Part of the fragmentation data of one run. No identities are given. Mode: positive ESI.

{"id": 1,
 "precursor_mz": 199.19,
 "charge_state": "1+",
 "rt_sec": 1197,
 "mz": [182.1541,181.1066,171.2180,157.1528,153.0593,142.9640,122.0572,115.0579,114.1397,107.9660,97.9296,96.9581,94.9482,93.0684,83.9833,82.9464,80.9106,68.9837],
 "intensity": [82,1000,245,181,175,101,112,73,80,91,67,90,183,78,103,87,129,67]}

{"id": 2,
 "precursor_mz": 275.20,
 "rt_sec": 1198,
 "mz": [258.0074,257.0329,247.0051,245.9225,239.0960,233.1275,231.2517,230.1120,228.9616,218.8430,217.1152,216.2305,215.0449,213.1592,173.0954],
 "intensity": [99,1000,92,51,118,81,95,31,111,69,79,62,92,44,36]}

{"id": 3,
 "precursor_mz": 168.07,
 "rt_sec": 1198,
 "mz": [168.0708,151.1381,149.9433,139.9545,137.9634,127.0018,125.9158,124.9757,124.0576,122.0646,108.9432,108.0604,98.0389,95.9921],
 "intensity": [518,88,509,211,261,88,1000,68,216,47,88,52,105,60]}

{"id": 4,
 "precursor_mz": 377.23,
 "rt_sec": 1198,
 "mz": [360.1582,359.0529,358.2245,345.0996,341.2370,334.9958,333.2069,331.9937,331.1733,319.1620,316.9851,313.1915,249.1426,247.3109,231.1712,220.9783,213.1361,195.1995],
 "intensity": [90,1000,106,66,140,39,34,52,113,53,79,61,175,31,104,75,32,47]}

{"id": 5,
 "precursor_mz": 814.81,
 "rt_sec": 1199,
 "mz": [795.8083,787.4453,778.1773,770.2070,758.6138,756.4109,754.6111,735.5253,716.4528,686.4461,624.4530,606.2581,574.2265,569.9214,561.4672,471.1239,463.4445,435.3677],
 "intensity": [181,271,458,228,547,197,236,1000,518,182,253,195,543,216,418,195,150,209]}

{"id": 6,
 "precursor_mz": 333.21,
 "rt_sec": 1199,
 "mz": [316.2974,315.0592,301.0444,297.2004,286.9854,277.0254,273.1919,269.2172,255.1988,251.0955,243.2258,217.0681,193.0365,188.9156],
 "intensity": [55,1000,57,196,189,45,58,80,45,35,32,34,33,32]}

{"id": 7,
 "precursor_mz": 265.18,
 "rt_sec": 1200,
 "mz": [248.1447,247.0352,237.0934,233.0869,229.0884,223.1177,221.1173,218.9918,205.1141,201.0334,195.0748,180.9607,176.9682,164.9039],
 "intensity": [110,1000,76,55,75,31,172,190,70,53,32,57,81,45]}

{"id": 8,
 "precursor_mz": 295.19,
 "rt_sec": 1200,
 "mz": [278.1969,277.0725,266.9935,263.0699,260.2266,259.0804,253.2148,249.1499,239.1651,237.1060,235.1988,231.1346,221.0690,209.1543,166.9556],
 "intensity": [35,1000,143,49,34,77,32,106,93,60,58,73,179,34,36]}

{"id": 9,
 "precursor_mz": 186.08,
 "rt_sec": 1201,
 "mz": [169.0759,167.9704,158.0426,143.9583,143.1232,141.9147,139.9411,138.1040,130.0095,126.8748,125.9198,123.9362,59.9425],
 "intensity": [38,1000,46,250,38,61,53,48,123,53,195,38,57]}

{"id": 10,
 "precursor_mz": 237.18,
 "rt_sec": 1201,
 "mz": [221.9983,219.8869,219.1082,213.9203,208.9913,201.0273,195.1000,193.2189,191.0757,181.2264,178.1188,176.9986,165.0679,150.9989,98.8542],
 "intensity": [74,51,1000,38,85,138,120,38,151,97,37,142,34,52,41]}

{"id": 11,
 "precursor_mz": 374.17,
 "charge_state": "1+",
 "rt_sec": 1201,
 "mz": [357.0264,356.1284,355.1612,346.1040,342.1553,341.1219,338.1377,337.2434,330.2372,329.1708,328.2268,327.1480,324.1183,314.1357,311.2079,309.2669,302.8745,262.0319],
 "intensity": [191,1000,521,98,145,123,94,99,203,119,221,121,154,83,103,90,64,73]}

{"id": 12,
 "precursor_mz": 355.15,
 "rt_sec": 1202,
 "mz": [338.0783,337.0487,336.2428,327.0107,323.1498,319.1054,314.1555,313.3602,311.3818,309.1020,305.1391,295.0653,291.2271,281.0228,247.2024,205.1390,190.9988,173.9721],
 "intensity": [110,1000,110,32,305,115,57,94,109,128,34,42,67,32,52,36,55,53]}

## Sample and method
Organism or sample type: Spheciospongia vesparium
MS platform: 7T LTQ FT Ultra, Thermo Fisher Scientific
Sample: treatment: inhalant reef water; setting: near-shore hard bottom reef; method: reverse phase LC, positive ESI, FT-ICR; material: seawater dissolved organic matter extract
Project: MetaboLights MTBLS281 - GNPS Sponge exhalent seawater contains a unique chemical profile of dissolved organic matter
